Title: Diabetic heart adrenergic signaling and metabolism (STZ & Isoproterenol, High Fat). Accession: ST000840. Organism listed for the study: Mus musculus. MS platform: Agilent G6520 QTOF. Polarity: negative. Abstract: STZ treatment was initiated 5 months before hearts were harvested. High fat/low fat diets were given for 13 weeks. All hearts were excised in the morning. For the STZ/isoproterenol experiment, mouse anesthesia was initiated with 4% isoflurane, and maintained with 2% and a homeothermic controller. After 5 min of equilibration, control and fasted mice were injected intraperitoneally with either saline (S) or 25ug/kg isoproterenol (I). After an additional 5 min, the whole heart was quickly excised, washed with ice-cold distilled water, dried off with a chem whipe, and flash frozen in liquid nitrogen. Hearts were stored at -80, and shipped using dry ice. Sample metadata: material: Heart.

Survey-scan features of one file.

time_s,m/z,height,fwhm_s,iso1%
641,515.285,8.1e2,7,-
641,432.264,7.9e2,7,-
641,304.862,7.1e2,7,-
642,261.127,7.5e2,62,-
643,489.273,8.4e2,12,-
643,495.048,7.0e2,8,-
645,174.955,7.6e2,16,-
646,233.000,1.4e3,32,-
646,233.925,8.1e2,19,-
646,486.253,6.9e2,25,-
647,406.160,9.7e2,23,-
648,444.136,9.8e2,38,-
649,233.046,1.2e3,20,-
650,326.034,1.1e3,20,-
650,470.256,1.0e3,46,-
650,503.270,8.8e2,5,-
650,161.844,7.0e2,18,-
651,517.274,7.6e2,44,-
652,461.277,9.9e2,39,-
652,489.284,9.6e2,18,-
654,198.957,1.0e3,28,-
654,200.891,9.6e2,15,-
654,346.095,8.6e2,28,-
654,258.848,7.0e2,9,-
655,208.075,9.2e2,9,-
655,389.124,7.7e2,13,-
655,635.363,7.5e2,10,-
656,271.102,1.5e3,42,-
658,258.924,1.2e3,13,-
658,599.236,7.4e2,28,-
659,233.927,8.6e2,9,-
659,445.216,7.2e2,10,-
660,367.245,1.1e3,51,-
660,388.139,1.1e3,9,-
660,193.054,7.3e2,19,-
661,248.974,1.1e3,15,-
661,174.957,1.0e3,43,-
661,275.102,1.0e3,8,-
661,275.055,9.1e2,31,-
661,128.036,7.6e2,9,-
662,347.092,1.5e3,33,-
662,134.970,7.3e2,10,-
663,289.069,1.2e3,18,-
664,501.266,9.2e2,26,-
664,275.107,8.9e2,29,-
664,402.139,7.0e2,9,-
665,161.842,8.1e2,8,-
665,257.048,8.0e2,13,-
665,527.276,7.4e2,26,-
666,258.921,9.9e2,8,-
668,208.072,9.2e2,61,-
668,445.220,8.7e2,9,-
668,581.371,8.0e2,14,-
669,473.273,7.5e2,30,-
669,520.118,6.8e2,5,-
670,515.280,9.6e2,33,-
670,250.984,8.7e2,30,-
670,415.177,7.2e2,23,-
670,372.134,7.1e2,55,-
671,531.293,6.8e2,11,-
672,461.279,1.2e3,24,-
672,431.185,7.5e2,15,-
673,638.209,7.5e2,72,-
673,291.100,7.2e2,28,-
674,233.045,1.3e3,7,-
674,316.066,1.2e3,67,-
675,261.057,8.8e2,31,-
675,465.148,7.2e2,12,-
675,341.033,7.0e2,48,-
676,156.951,7.6e2,13,-
677,402.147,8.8e2,13,-
678,332.101,9.0e2,17,-
678,176.899,7.3e2,8,-
679,347.090,1.5e3,15,-
679,406.159,8.2e2,68,-
680,198.956,7.9e2,12,-
681,326.035,8.5e2,9,-
681,263.005,7.9e2,34,-
681,134.971,7.2e2,10,-
682,472.249,1.1e3,47,-
682,529.287,8.8e2,43,-
682,486.248,8.8e2,50,-
682,255.823,8.0e2,48,-
682,176.896,7.7e2,11,-
683,233.047,8.4e2,15,-
683,346.091,7.3e2,8,-
684,530.299,7.3e2,17,-
685,289.066,1.1e3,16,-
685,402.139,9.7e2,10,-
686,513.291,1.0e3,56,-
686,177.039,8.5e2,39,-
687,250.984,1.3e3,20,-
687,232.994,1.2e3,19,-
687,501.266,1.0e3,23,-
687,444.138,9.5e2,25,-
687,444.242,8.0e2,27,-
688,211.078,8.9e2,10,-
688,195.907,7.8e2,27,-
688,116.928,7.6e2,11,-
688,473.276,7.4e2,10,-
689,232.999,1.2e3,13,-
690,517.270,8.7e2,19,-
690,318.149,7.7e2,19,-
691,517.276,8.1e2,18,-
691,372.136,7.8e2,13,-
691,134.969,7.4e2,7,-
692,132.870,1.2e3,42,-
692,275.105,1.0e3,21,-
692,134.973,7.1e2,30,-
693,488.268,9.4e2,10,-
693,219.846,8.1e2,63,-
693,465.138,8.0e2,5,-
693,360.142,6.9e2,15,-
694,390.134,8.7e2,6,-
694,607.380,6.9e2,17,-
695,248.975,9.3e2,18,-
695,389.127,7.9e2,25,-
696,271.101,1.3e3,41,-
696,661.371,7.2e2,33,-
697,163.026,1.5e3,16,-
697,253.013,8.0e2,14,-
697,431.183,7.6e2,7,-
697,287.915,6.8e2,12,-
698,447.272,1.2e3,39,-
698,267.004,7.0e2,10,-
698,637.346,7.0e2,35,-
699,407.279,1.1e3,38,-
699,168.837,1.0e3,40,-
699,255.824,9.3e2,29,-
699,367.240,8.8e2,7,-
700,289.077,8.3e2,5,-
700,390.129,7.3e2,8,-
700,711.941,7.0e2,97,-
701,326.033,1.1e3,13,-
701,431.179,1.0e3,5,-
701,472.245,9.8e2,11,-
701,346.094,8.6e2,41,-
701,531.285,6.8e2,24,-
702,501.262,1.1e3,14,-
702,421.228,8.7e2,23,-
702,272.884,7.9e2,7,-
702,275.056,7.5e2,34,-
702,221.843,7.4e2,33,-
703,199.806,1.3e3,192,-
703,529.284,9.5e2,16,-
703,502.255,9.3e2,40,-
704,341.033,8.2e2,36,-
705,331.107,1.3e3,16,-
705,196.905,9.5e2,20,-
706,966.000,1.3e3,283,-
706,515.279,1.2e3,39,-
706,196.996,9.6e2,55,-
706,233.042,8.8e2,14,-
706,463.276,7.6e2,36,-
707,232.997,1.1e3,9,-
707,527.279,8.4e2,32,-
708,501.267,1.3e3,38,-
708,317.097,1.1e3,14,-
708,473.281,8.8e2,17,-
708,462.267,8.0e2,11,-
708,360.148,7.0e2,16,-
709,160.843,1.6e3,218,-
709,531.280,7.7e2,6,-
710,289.073,1.1e3,7,-
710,444.145,9.3e2,6,-
711,388.138,1.5e3,9,-
711,331.103,1.4e3,48,-
711,275.107,1.1e3,54,-
711,176.900,1.0e3,8,-
711,474.249,7.9e2,8,-
711,543.284,6.9e2,16,-
712,268.903,7.9e2,33,-
713,248.047,1.1e3,27,-
713,465.147,7.2e2,24,-
714,192.071,1.0e3,47,-
714,491.267,7.7e2,20,-
714,263.011,7.7e2,9,-
715,407.279,1.3e3,26,-
715,132.870,1.2e3,12,-
715,472.253,1.1e3,12,-
715,635.353,1.0e3,68,50
715,316.069,1.0e3,10,-
715,474.240,8.4e2,25,-
716,326.031,1.1e3,35,-
716,391.288,1.1e3,14,-
716,248.973,9.9e2,26,-
716,292.893,9.6e2,40,-
716,444.238,7.8e2,17,-
717,288.069,1.1e3,85,-
718,488.266,1.0e3,17,-
718,332.100,8.2e2,9,-
718,261.057,8.1e2,15,-
718,435.280,7.9e2,8,-
719,276.051,1.5e3,58,-
719,503.276,1.3e3,59,-
719,404.230,1.2e3,10,-
719,159.846,1.1e3,28,-
719,389.130,8.2e2,9,-
719,599.234,6.9e2,21,-
720,434.294,8.6e2,14,-
